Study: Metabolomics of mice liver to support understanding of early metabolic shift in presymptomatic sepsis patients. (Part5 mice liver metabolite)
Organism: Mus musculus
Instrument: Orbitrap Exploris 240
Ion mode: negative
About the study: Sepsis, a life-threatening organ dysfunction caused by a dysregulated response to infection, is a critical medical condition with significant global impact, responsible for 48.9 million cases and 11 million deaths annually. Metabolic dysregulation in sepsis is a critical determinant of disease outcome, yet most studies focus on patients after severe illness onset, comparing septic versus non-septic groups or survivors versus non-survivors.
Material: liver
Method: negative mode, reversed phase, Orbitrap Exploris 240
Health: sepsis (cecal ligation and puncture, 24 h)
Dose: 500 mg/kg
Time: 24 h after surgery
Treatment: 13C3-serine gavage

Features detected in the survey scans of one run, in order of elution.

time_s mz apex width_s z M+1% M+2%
780 542.180 1.4e5 7 1 27 -
780 458.129 1.2e5 8 1 23 -
780 503.156 1.1e5 7 - - -
780 532.152 8.6e4 8 - - -
780 462.168 7.6e4 7 - - -
780 757.027 7.1e4 7 - - -
780 513.118 6.6e4 7 - - -
781 667.534 1.8e5 5 1 41 -
781 490.112 1.7e5 6 1 21 91
781 412.192 1.5e5 9 - - -
781 486.193 1.4e5 3 - - -
781 536.166 1.3e5 10 1 39 33
781 445.239 1.2e5 7 - - -
781 452.140 8.2e4 7 - - -
781 515.114 5.9e4 5 - - -
781 421.227 1.3e5 8 1 27 -
781 767.056 1.2e5 7 - - -
781 428.271 8.0e4 5 - - -
781 500.157 7.0e4 7 - - -
781 783.044 5.3e4 6 - - -
782 756.025 1.6e5 7 - - -
782 768.055 1.0e5 7 - - -
782 758.023 8.9e4 7 - - -
782 517.241 8.2e4 8 - - -
782 487.270 7.0e4 7 - - -
782 764.058 7.0e4 6 - - -
782 501.155 6.8e4 8 - - -
782 403.268 6.7e4 6 - - -
782 535.169 5.6e4 9 - - -
783 102.934 8.5e4 9 - - -
783 526.137 8.0e4 9 - - -
783 300.920 7.6e4 14 - - -
786 174.926 5.3e4 10 - - -
792 102.934 9.4e4 8 - - -
796 556.764 5.9e4 89 - - -
798 102.934 7.9e4 8 - - -
801 175.962 5.9e4 24 - - -
802 498.104 1.5e5 6 1 30 64
802 473.164 8.1e4 5 - - -
802 517.159 7.9e4 6 - - -
802 484.124 5.3e4 5 - - -
802 508.133 2.7e5 6 1 33 31
802 504.182 2.3e5 6 1 33 -
802 494.153 1.6e5 7 1 32 34
802 456.161 1.5e5 7 1 40 -
802 531.139 7.2e4 6 - - -
802 619.094 6.6e4 5 - - -
802 489.208 5.4e4 5 - - -
804 519.165 1.5e5 6 - - -
804 102.934 7.7e4 7 - - -
805 200.859 1.1e5 4 - - -
806 219.951 1.2e5 20 - - -
812 102.933 6.7e4 7 - - -
812 486.787 5.6e4 47 - - -
814 480.182 1.0e5 6 - - -
815 484.133 1.1e5 7 1 23 40
815 474.104 6.1e4 7 - - -
816 494.161 1.7e5 6 1 30 -
816 470.153 6.2e4 6 - - -
816 432.162 9.7e4 5 - - -
818 102.934 8.4e4 7 - - -
822 102.934 6.4e4 3 - - -
823 568.363 1.2e5 7 1 29 -
829 200.859 1.8e5 6 - - -
830 408.161 9.0e4 7 - - -
831 102.934 8.4e4 18 - - -
831 470.162 7.9e4 7 - - -
832 126.874 5.3e4 26 - - -
834 200.859 3.0e5 3 - - -
834 500.784 6.1e4 9 - - -
834 162.934 5.5e4 61 - - -
836 223.902 1.3e5 92 - - -
839 219.951 1.2e5 31 - - -
841 515.823 2.4e5 3 - - -
841 133.907 1.8e5 35 - - -
841 527.808 1.5e5 3 - - -
841 183.856 1.5e5 3 - - -
844 212.921 5.4e4 11 - - -
846 200.859 2.1e5 3 - - -
849 462.878 6.6e4 14 - - -
852 200.859 3.5e5 3 - - -
852 262.858 6.9e4 9 - - -
852 199.851 5.5e4 9 - - -
854 175.962 7.4e4 29 - - -
856 145.924 1.1e5 17 - - -
856 147.947 5.6e4 36 - - -
856 455.803 1.5e5 7 - - -
856 219.951 1.4e5 51 - - -
856 201.867 6.4e4 11 - - -
856 86.947 5.6e4 10 - - -
857 133.907 1.7e5 31 - - -
858 500.785 3.6e5 4 - - -
858 527.808 2.7e5 3 - - -
858 660.710 2.0e5 3 - - -
858 338.874 2.0e5 3 - - -
858 498.785 1.4e5 4 - - -
858 132.923 1.3e5 5 - - -
858 102.934 1.1e5 31 - - -
858 350.858 9.4e4 7 - - -
858 158.939 8.8e4 7 - - -
858 597.790 8.6e4 4 - - -
858 561.865 6.2e4 34 - - -
858 263.866 5.2e4 101 - - -
864 470.198 7.5e4 11 - - -
864 440.155 6.9e4 13 - - -
864 473.191 7.5e4 12 - - -
864 445.239 6.7e4 12 - - -
864 633.167 6.6e4 12 - - -
865 464.164 2.1e5 15 1 27 37
865 460.213 1.8e5 12 1 29 -
865 450.184 1.4e5 13 1 32 36
865 454.135 1.4e5 15 1 32 64
865 487.170 7.8e4 15 - - -
865 712.459 6.8e4 9 - - -
866 425.170 2.3e5 6 1 30 -
866 383.190 2.2e5 7 1 25 -
866 402.164 1.6e5 9 1 33 36
868 260.917 5.8e4 13 - - -
869 444.106 7.2e4 11 - - -
869 610.810 5.5e4 29 - - -
870 446.103 5.9e4 18 - - -
870 575.126 5.6e4 14 - - -
873 524.775 5.4e4 39 - - -
874 304.915 7.9e4 9 - - -
881 462.878 5.9e4 6 - - -
882 223.902 1.1e5 13 - - -
889 200.859 2.1e5 3 - - -
889 132.923 1.6e5 4 - - -
889 262.858 5.1e4 7 - - -
894 219.951 1.2e5 5 - - -
